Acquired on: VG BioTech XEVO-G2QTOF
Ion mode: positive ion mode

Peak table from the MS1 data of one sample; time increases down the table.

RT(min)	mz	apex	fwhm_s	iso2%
6.76	188.956	1.2e2	6	-
6.77	547.193	2.2e2	2	-
6.77	692.265	1.7e2	5	-
6.77	540.238	3.6e2	2	-
6.78	523.225	2.9e2	3	-
6.78	139.988	2.4e2	4	-
6.78	185.157	1.5e2	3	-
6.78	540.213	2.2e2	2	-
6.78	169.975	2.0e2	2	-
6.78	587.286	1.4e2	2	-
6.78	632.330	1.3e2	2	-
6.78	156.992	1.3e2	2	-
6.80	130.011	2.2e2	2	-
6.80	203.178	1.2e2	2	-
6.80	163.039	4.3e2	6	-
6.80	510.197	3.4e2	2	-
6.80	481.225	1.7e2	1	-
6.80	147.931	1.2e2	2	-
6.81	558.259	2.6e2	2	-
6.81	544.298	1.4e2	2	-
6.81	135.114	1.2e2	4	-
6.82	293.207	2.3e2	3	-
6.82	559.247	1.3e2	2	-
6.82	251.137	3.5e2	5	-
6.82	544.280	1.5e2	1	-
6.82	169.976	1.5e2	1	-
6.82	688.256	1.5e2	2	-
6.82	609.163	1.3e2	3	-
6.82	155.109	1.3e2	2	-
6.82	223.985	1.3e2	1	-
6.82	139.989	1.2e2	1	-
6.82	190.955	1.2e2	2	-
6.82	441.314	1.7e2	2	-
6.82	156.989	1.1e2	4	-
6.83	142.121	1.6e2	4	-
6.83	199.170	1.2e2	2	-
6.83	649.227	1.1e2	2	-
6.83	249.187	1.2e2	4	-
6.83	185.151	1.1e2	2	-
6.84	90.507	2.4e2	1	-
6.84	497.218	3.6e2	2	-
6.84	167.143	1.2e2	1	-
6.84	295.231	2.2e2	1	-
6.84	141.982	1.6e2	3	-
6.85	519.210	4.0e2	1	-
6.85	251.140	3.2e2	2	-
6.85	565.199	2.2e2	3	-
6.85	493.184	1.9e2	2	-
6.85	182.961	1.6e2	3	-
6.85	186.952	1.4e2	4	-
6.85	94.044	1.2e2	2	-
6.85	565.225	2.6e2	2	-
6.85	111.521	2.1e2	5	-
6.85	586.237	1.6e2	3	-
6.85	154.989	1.4e2	1	-
6.85	509.173	3.0e2	2	-
6.85	393.240	2.4e2	5	-
6.85	155.105	1.6e2	2	-
6.85	523.214	1.2e2	4	-
6.85	109.100	1.1e2	4	-
6.86	188.959	1.6e2	2	-
6.86	759.231	1.4e2	4	-
6.86	228.196	3.2e2	4	-
6.86	493.174	2.0e2	1	-
6.86	1082.741	1.9e2	1	-
6.86	147.115	1.6e2	2	-
6.86	314.144	1.5e2	2	-
6.86	519.201	3.5e2	3	-
6.86	153.125	2.0e2	3	-
6.86	520.211	1.9e2	3	-
6.86	148.060	1.8e2	1	-
6.86	566.215	1.2e2	5	-
6.87	295.227	2.9e2	4	-
6.87	113.015	1.9e2	1	-
6.87	130.965	1.5e2	8	-
6.87	632.222	1.3e2	5	-
6.87	541.230	2.6e2	1	-
6.87	449.111	2.6e2	3	-
6.87	293.210	2.5e2	2	-
6.87	435.328	1.1e2	3	-
6.88	527.191	2.2e2	5	-
6.88	235.168	1.4e2	3	-
6.88	102.013	1.9e2	4	-
6.88	116.071	1.2e2	3	-
6.90	184.985	2.8e2	3	-
6.90	193.157	2.2e2	4	-
6.90	186.978	1.9e2	3	-
6.90	102.034	1.9e2	3	-
6.90	558.253	1.1e2	3	-
6.91	630.275	5.9e2	4	-
6.91	532.330	5.8e2	3	-
6.91	504.297	5.6e2	3	-
6.91	469.258	5.1e2	3	-
6.91	689.352	3.5e2	1	-
6.91	301.181	3.2e2	3	-
6.91	224.165	2.7e2	6	-
6.91	143.040	2.2e2	8	-
6.91	147.930	2.0e2	8	-
6.91	1008.827	1.5e2	4	-
6.91	518.320	1.3e2	3	-
